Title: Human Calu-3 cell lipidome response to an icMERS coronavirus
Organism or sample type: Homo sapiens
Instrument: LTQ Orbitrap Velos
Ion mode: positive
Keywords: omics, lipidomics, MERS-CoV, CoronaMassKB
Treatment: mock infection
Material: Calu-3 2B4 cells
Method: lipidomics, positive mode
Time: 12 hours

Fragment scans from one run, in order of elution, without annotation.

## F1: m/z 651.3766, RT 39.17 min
184.0729	27
483.1922	76
539.2546	999
595.3171	938
651.3797	349

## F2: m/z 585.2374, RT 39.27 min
193.2421	11
211.1883	337
340.0099	250
419.3801	15
439.5237	18
466.2660	17
472.5343	33
473.4863	12
475.3910	13
500.1134	13
525.4553	35
527.4186	19
540.8630	10
550.5583	15
565.7891	19
567.3265	263
568.2597	999
569.1642	11

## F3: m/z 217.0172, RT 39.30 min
111.0436	23
114.0909	11
115.0503	5
155.0699	109
157.0965	16
158.0125	6
173.0805	67
199.0963	15
217.0177	999

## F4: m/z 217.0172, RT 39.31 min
111.0305	116
115.1069	37
128.8752	92
133.0988	49
143.0191	31
146.0021	57
154.9499	548
155.9027	67
157.0427	999
158.0486	60
161.1228	76
173.0782	701
175.0890	82
176.0249	143
189.1469	51
198.1000	69
199.0657	998
200.1154	62

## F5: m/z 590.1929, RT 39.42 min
221.0151	65
251.7678	82
305.3580	45
383.1740	58
485.5400	55
489.8670	44
505.2012	175
529.5030	135
530.5233	124
531.8137	79
532.6683	110
545.0641	57
545.8452	107
554.6280	101
558.5533	44
571.5591	544
572.5471	718
573.4775	999

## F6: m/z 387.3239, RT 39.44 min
149.0183	13
173.1212	97
201.0750	999
202.0174	28
203.1362	14
219.1552	88
233.1086	12
331.1538	41
343.3760	11
369.2757	83
370.3279	14

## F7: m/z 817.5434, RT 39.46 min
184.0090	125
459.2495	603
479.1977	999
481.3559	123
507.3284	122
576.2427	124
631.7626	106
632.5223	438
687.7118	130
688.4332	687
719.4279	117
744.4625	544
757.7678	63
758.6278	77
786.1328	70
799.7439	423
800.8038	255
817.5439	527

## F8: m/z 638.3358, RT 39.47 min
126.8793	24
128.9532	42
228.2106	24
308.7785	24
310.0363	23
318.1861	22
337.0242	75
370.1399	23
371.1560	23
393.0862	119
394.0885	111
463.4815	25
470.1213	34
523.0977	23
525.1780	104
526.1833	351
581.2391	118
582.2444	999

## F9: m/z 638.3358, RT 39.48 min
503.4965	10
520.8300	11
526.2383	45
550.5718	17
553.2900	22
553.9322	20
581.2186	125
582.3021	999
585.8051	15
594.6334	13
602.5597	22
619.7969	17
620.6212	73
621.4869	55
629.5211	10
630.1754	14

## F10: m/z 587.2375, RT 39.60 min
211.1307	159
212.1597	78
213.2615	59
340.0768	52
341.1391	25
342.0695	135
447.4727	46
475.4788	46
527.4796	85
528.5180	26
529.5272	40
541.9178	16
543.3130	36
551.3545	16
568.5852	128
570.0557	999
570.7407	22
578.7858	16

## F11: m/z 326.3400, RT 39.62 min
174.9449	99
179.1260	50
182.1164	59
194.1151	55
220.2766	56
234.2185	53
241.0617	51
245.0269	95
251.0979	464
265.2396	64
266.1584	309
267.1573	186
268.3188	88
280.1618	99
291.2045	78
298.3287	90
308.2445	999
309.2478	250

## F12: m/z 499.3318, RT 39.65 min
387.2079	137
443.2699	999
499.3327	149

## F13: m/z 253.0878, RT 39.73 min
59.0171	261
95.0897	60
138.0586	82
169.0083	73
174.9693	49
177.0587	81
191.1570	46
192.9694	439
194.0974	53
195.0994	677
196.1479	208
197.1227	111
207.0793	107
210.9683	638
217.2143	235
225.2603	52
235.1288	999
236.2031	190

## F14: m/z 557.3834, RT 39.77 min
313.2115	82
453.4183	90
472.3098	166
473.4351	198
486.3446	84
495.4477	90
497.2934	269
499.4155	280
501.2560	104
513.6799	119
515.6501	89
521.3873	109
522.4871	82
538.6223	216
539.5443	999
540.5489	562
541.4479	90
548.6913	184

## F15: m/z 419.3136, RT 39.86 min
71.0628	85
85.0430	214
113.1116	21
127.0141	641
141.0668	27
148.9613	206
166.8648	17
261.0412	47
275.0748	999
279.1313	14
289.2148	55
293.1517	377
307.2453	16
401.4070	38

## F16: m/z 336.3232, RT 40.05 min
83.9654	387
137.0375	111
164.0896	66
173.1098	99
204.0900	74
237.2494	164
262.1744	129
276.1333	183
278.2319	84
280.1560	108
293.1781	84
294.2638	119
295.1098	109
300.2072	135
318.1905	999
319.2552	480
320.1948	127
321.3049	341

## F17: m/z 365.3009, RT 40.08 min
123.0771	59
137.0217	63
151.1193	80
155.0420	56
197.1566	48
209.1815	42
221.1128	64
239.2430	76
273.3412	50
281.3147	102
291.2590	82
305.1999	111
307.2697	162
315.2478	45
319.3809	59
321.4005	66
347.2714	999
348.3171	444

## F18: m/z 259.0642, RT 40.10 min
147.1568	95
156.9751	55
161.1161	81
163.1599	71
175.1347	57
177.1561	64
187.1784	71
197.1107	68
199.0810	194
202.0610	84
203.1776	162
213.1627	313
217.0746	227
217.9980	126
227.0579	53
231.0889	83
241.1536	999
242.1848	239

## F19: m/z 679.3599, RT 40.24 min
184.0224	152
547.6489	111
563.3842	186
580.0709	108
587.0109	128
594.2095	367
595.1298	416
597.3101	166
603.5303	166
605.4718	126
619.5608	372
621.4975	609
623.4777	364
633.6815	147
643.6720	109
660.7273	202
661.6104	808
662.5254	999

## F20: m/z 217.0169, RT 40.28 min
83.0411	22
111.0222	58
114.0626	34
115.0073	102
119.0339	36
147.0627	54
155.1370	508
156.1263	47
157.0379	999
158.0000	40
173.1382	656
175.0852	129
176.0019	117
180.1097	25
189.1142	61
198.2011	31
199.2221	579
200.2010	54

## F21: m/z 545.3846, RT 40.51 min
263.3114	99
305.1704	85
359.2586	81
453.4384	78
460.0719	122
461.0006	161
484.9035	236
486.1408	112
487.2045	272
489.3217	207
493.5198	77
502.7232	73
509.4026	140
526.5311	138
527.4615	999
528.6810	82
536.4699	101
537.2902	70

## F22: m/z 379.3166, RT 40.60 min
97.1191	46
109.0987	102
137.0036	89
149.0515	67
151.1857	69
179.0876	62
193.1619	45
207.0880	61
211.2038	49
267.1837	92
281.3331	49
295.2759	114
296.9567	85
319.3548	83
321.2490	95
351.4082	57
361.2689	999
362.3824	134

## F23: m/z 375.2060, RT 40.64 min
109.1345	11
123.1405	14
135.0388	13
149.0607	12
175.1060	13
189.1457	11
207.2535	13
263.1323	50
289.9008	10
291.0640	17
305.3466	13
315.2260	17
316.0186	12
317.1292	17
319.1224	999
320.1094	77
357.2706	115
358.2971	19

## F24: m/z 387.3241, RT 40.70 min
173.0487	107
187.1030	13
201.0652	999
202.0454	22
215.1439	12
217.1313	35
219.0913	92
243.1020	68
313.2061	19
327.3369	11
329.1614	12
331.2439	11
368.3672	13
369.3903	114

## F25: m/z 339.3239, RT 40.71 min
95.0851	450
97.1007	286
109.1009	337
111.1165	167
121.1010	43
123.1166	228
125.1327	38
135.1165	46
137.1323	124
139.1113	36
149.1325	56
151.1479	47
247.2414	37
249.2572	69
265.2515	47
267.2679	309
285.2784	801
339.3222	999

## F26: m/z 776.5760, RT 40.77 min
183.9735	999
392.3010	17
423.4336	14
512.4305	26
577.6512	137
591.6435	353
614.5571	64
635.5187	32
689.2347	16
691.3887	15
703.6824	17
718.5524	20
719.3940	16
744.7775	15
750.1396	16
757.3458	17
758.6460	587
759.6654	38

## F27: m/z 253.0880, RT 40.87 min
59.0709	283
111.0959	89
135.0315	85
138.1251	131
151.0019	69
168.8412	108
175.0508	87
192.9801	546
194.9535	759
196.1183	268
207.1569	110
209.1683	62
210.2086	91
210.9830	862
217.2140	189
225.2625	84
235.1378	999
236.1676	232

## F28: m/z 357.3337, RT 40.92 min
115.0196	71
137.0230	74
171.1332	152
225.1444	64
245.2562	90
269.2006	114
273.0514	73
283.3053	77
297.1870	96
299.2216	116
311.3299	103
312.2261	113
313.1231	112
315.2459	196
339.3889	999
340.3495	158
341.2571	86
348.9686	349

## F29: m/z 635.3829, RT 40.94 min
401.2170	34
441.3538	21
457.2870	354
513.3591	102
523.3337	53
577.5580	20
579.3928	999
580.0084	26
617.4773	20
618.5578	18

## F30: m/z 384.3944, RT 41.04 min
97.1002	26
103.0749	146
109.1015	15
111.1162	16
128.9534	25
163.1323	17
164.9190	19
198.1846	29
212.2001	14
226.2158	24
240.2337	16
254.2472	12
268.2609	20
296.2951	22
310.3098	452
323.3296	144
354.3755	15
366.3719	999

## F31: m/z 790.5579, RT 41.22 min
184.0478	16
435.3777	141
463.2789	46
591.7205	26
605.6429	999
649.6663	61
772.6607	33
773.6562	19

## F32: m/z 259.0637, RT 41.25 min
90.1018	49
120.9938	45
129.0783	59
156.9631	166
161.1317	88
171.1180	54
175.1581	324
177.1504	165
183.2007	41
185.1796	64
189.1503	102
199.1588	164
202.1142	58
217.0621	123
223.1946	108
238.2216	144
241.2666	999
242.2228	298

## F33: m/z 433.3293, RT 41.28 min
83.0339	86
85.0578	746
99.0854	255
113.0847	17
127.0112	999
141.0459	974
148.9446	152
167.0086	72
273.9274	39
275.1044	967
289.0791	779
293.1530	904
307.1705	572
320.9783	74
322.9658	31
375.4395	21
415.3776	99
416.3911	36

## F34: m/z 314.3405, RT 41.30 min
254.1241	20
257.3188	11
296.2978	999
297.1233	52
314.3377	840

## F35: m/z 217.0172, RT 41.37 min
111.0905	94
114.0294	82
115.0419	61
119.0221	46
128.8992	183
130.9390	85
133.1376	110
155.0942	832
157.0197	999
157.9553	67
161.1352	81
173.0394	920
175.0585	154
176.0419	172
189.2202	121
198.1636	109
199.0382	764
199.7640	54

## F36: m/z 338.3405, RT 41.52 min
111.0757	50
170.1501	97
184.0979	73
198.0750	130
207.1771	51
212.1628	144
226.1879	187
240.2106	280
254.1735	189
268.2942	244
278.2401	83
279.1647	36
282.2335	152
296.1914	80
302.3676	38
303.3016	481
320.3104	312
321.3044	999

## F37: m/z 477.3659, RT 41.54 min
207.0831	29
255.2081	34
291.3235	33
337.2113	26
341.2198	25
349.3705	25
364.4350	31
392.1531	49
417.3315	80
418.2545	57
419.4651	121
421.2289	136
431.7112	40
433.3516	37
441.3456	62
459.4306	999
460.3759	308
461.5103	40

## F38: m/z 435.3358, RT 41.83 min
127.1012	233
128.0512	178
140.9862	255
142.0850	191
275.2094	99
276.1669	155
277.2258	232
290.2663	161
291.2415	216
294.1876	144
295.2357	170
309.1685	139
322.9755	104
375.3355	99
377.3901	275
399.4760	131
417.3614	999
418.3326	127

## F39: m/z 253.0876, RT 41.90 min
59.0434	261
124.9557	60
138.1597	107
147.0473	61
151.0333	59
163.1270	42
168.9334	109
175.0559	40
176.9698	121
192.9826	501
194.9505	799
196.1626	249
197.1562	76
207.1453	53
210.9713	894
217.2095	119
235.1018	999
236.1059	247

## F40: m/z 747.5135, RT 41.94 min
97.1044	17
98.9848	21
124.9370	78
124.9993	49
128.9533	22
141.8704	19
142.9470	23
142.9944	18
165.0287	17
184.0730	999
185.0765	142
256.0535	17
266.1435	19
346.9695	22
463.2192	151
465.2336	96
669.6944	23
677.8113	20

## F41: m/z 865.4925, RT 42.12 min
463.2911	512
464.2985	87
481.4372	25
509.3041	999
510.2898	245
527.3408	50
791.7510	12
847.6749	81
848.6209	28

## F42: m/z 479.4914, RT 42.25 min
139.0766	23
140.0085	999
141.0275	79
283.1678	24
404.4945	19
405.4291	154
406.4348	20
419.3512	59
421.3051	51
423.3846	32
433.4015	79
434.3347	345
436.2594	18
443.5426	46
444.3674	25
461.4686	390
462.4810	154
479.4885	816

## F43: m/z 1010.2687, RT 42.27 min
340.0146	104
608.4528	18
618.2410	15
635.0631	27
636.2682	999
653.5792	34
654.3113	305
655.4646	18
865.6295	59
867.6299	30
913.2561	14
923.5439	21
925.2457	53
950.1244	17
952.7199	17
974.6544	15
992.3533	31
993.4394	68

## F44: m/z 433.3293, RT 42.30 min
83.0878	17
85.0595	496
127.0236	728
140.0900	18
141.0421	815
148.9386	99
167.0568	24
273.2749	13
275.0584	823
286.9935	14
287.7308	12
289.0619	999
293.1398	257
307.1507	303
320.9398	17
322.8862	14
415.4204	30

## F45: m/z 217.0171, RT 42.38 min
71.0223	12
111.1248	57
115.0827	43
119.0170	12
129.0610	82
130.0829	22
147.0827	38
155.0901	395
157.0599	999
158.1107	96
161.0826	33
173.0717	404
174.9829	193
176.0032	120
181.1386	36
189.1337	38
198.2479	50
199.1841	544

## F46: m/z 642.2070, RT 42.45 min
207.0356	39
222.9832	159
328.3881	21
355.0367	466
371.1083	580
429.1089	34
445.1497	278
519.4744	21
577.1393	70
582.2364	32
584.8622	46
591.5441	47
593.0891	999
593.9350	22
607.2191	284
623.6754	74
624.5106	153
625.5461	87

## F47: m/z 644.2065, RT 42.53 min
225.0169	79
355.2842	182
356.0508	72
357.1620	304
371.1565	222
372.1938	177
373.1417	502
447.2961	188
559.0674	59
586.5966	89
594.0053	120
595.1464	999
600.0225	56
609.3486	192
612.6013	70
625.6931	252
626.6646	360
627.6075	413

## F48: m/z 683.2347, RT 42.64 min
94.9792	32
113.0649	28
118.8450	26
158.1806	27
184.0730	60
191.1273	25
252.2684	100
256.2625	36
264.2683	999
265.2720	251
282.2785	72
318.0206	27
350.9663	32
532.9911	29
537.7422	32
683.2263	93

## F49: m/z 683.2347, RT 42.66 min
264.2208	805
265.2217	151
283.2515	90
364.3298	219
365.2905	174
429.2188	95
478.1502	171
489.3061	83
502.4866	999
503.6004	437
504.6092	81
520.5490	480
521.4756	149
623.4084	177
625.6051	243
627.0515	92
665.5674	527
666.4708	117

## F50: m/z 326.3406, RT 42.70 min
95.0722	86
127.1147	93
139.8227	77
174.9873	160
198.2003	96
238.2502	69
244.9929	113
251.0313	766
254.2425	74
263.2261	82
266.1855	413
267.2311	283
268.2517	114
280.2161	127
283.2193	156
293.7387	144
308.3239	999
309.3285	632

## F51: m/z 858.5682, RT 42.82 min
184.1031	186
503.1982	580
659.7497	433
673.6624	632
696.5445	97
739.8406	117
769.7078	94
770.7127	159
771.4894	458
772.7529	168
773.5109	113
798.6517	230
799.6133	999
800.6157	191
822.6725	96
827.6561	106
840.7259	590
841.7272	314

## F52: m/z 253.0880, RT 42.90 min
59.0302	290
123.0686	82
125.1185	48
138.1514	44
143.0739	47
151.1092	53
165.2126	46
168.9708	90
175.0918	93
177.1284	46
179.1287	45
193.0897	309
195.0084	674
196.0732	143
207.2066	88
211.1060	475
235.1671	999
236.2358	155

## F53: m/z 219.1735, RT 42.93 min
109.1300	181
118.9369	117
121.1252	360
135.0346	613
137.0680	146
140.9628	181
145.0427	169
149.0765	606
151.0937	140
159.0042	449
162.1484	232
173.1237	240
175.2138	399
177.1049	398
183.1106	124
191.2125	351
201.1304	999
202.1571	241

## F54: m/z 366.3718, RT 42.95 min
102.1109	15
212.1676	27
226.1129	17
266.2988	17
268.3283	31
284.2593	999
285.3324	129
306.2433	42
307.1968	39
308.2772	35
309.1746	44
310.3428	20
321.3950	15
324.3471	37
331.3221	20
338.3982	23
348.2714	183
349.2688	90

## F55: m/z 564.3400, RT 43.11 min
219.1432	96
260.1812	151
346.2036	999
503.7271	11
504.5878	16
545.5290	14
546.5947	50
547.5298	108

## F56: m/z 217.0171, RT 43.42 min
95.0405	27
101.0679	17
111.0655	87
129.0749	70
133.0110	20
135.0299	47
155.0400	705
157.0441	999
158.1328	41
161.1684	65
171.1015	16
173.0829	667
175.0914	112
176.0050	69
178.2067	14
189.2144	24
199.0837	603
200.1978	19

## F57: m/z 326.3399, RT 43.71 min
174.9438	94
234.2309	67
241.1219	78
244.8291	92
248.9858	67
250.9927	681
252.1032	77
253.1063	80
266.1925	445
267.0473	259
269.0569	68
280.2161	68
284.2063	177
290.3558	89
291.2501	154
308.2437	999
309.2478	528
317.6752	86

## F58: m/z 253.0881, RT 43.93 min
108.9262	352
116.9676	351
132.9618	158
138.1275	169
150.9553	114
150.9749	92
168.9836	999
178.1583	111
193.0022	200
195.0352	223
195.0994	104
196.1691	871
211.0300	106
229.9204	131
235.1663	118
235.2199	156
236.1990	261
239.9183	129

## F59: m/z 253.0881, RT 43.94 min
59.0503	300
99.0834	43
138.1536	57
139.0573	43
147.1396	44
151.0744	46
169.0091	44
178.2108	62
179.1737	62
193.1216	261
195.0502	664
196.1456	203
197.1115	38
207.0901	76
210.9758	581
217.1920	201
235.1684	999
236.2525	208

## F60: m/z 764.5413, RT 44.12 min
183.9811	999
184.8127	26
198.9069	25
267.2437	26
339.3842	70
341.2449	23
480.3796	30
524.4720	37
537.4159	18
579.7014	21
581.5616	20
623.5236	826
642.0350	18
683.3802	34
705.6183	24
729.6379	29
746.5658	153
747.4940	34
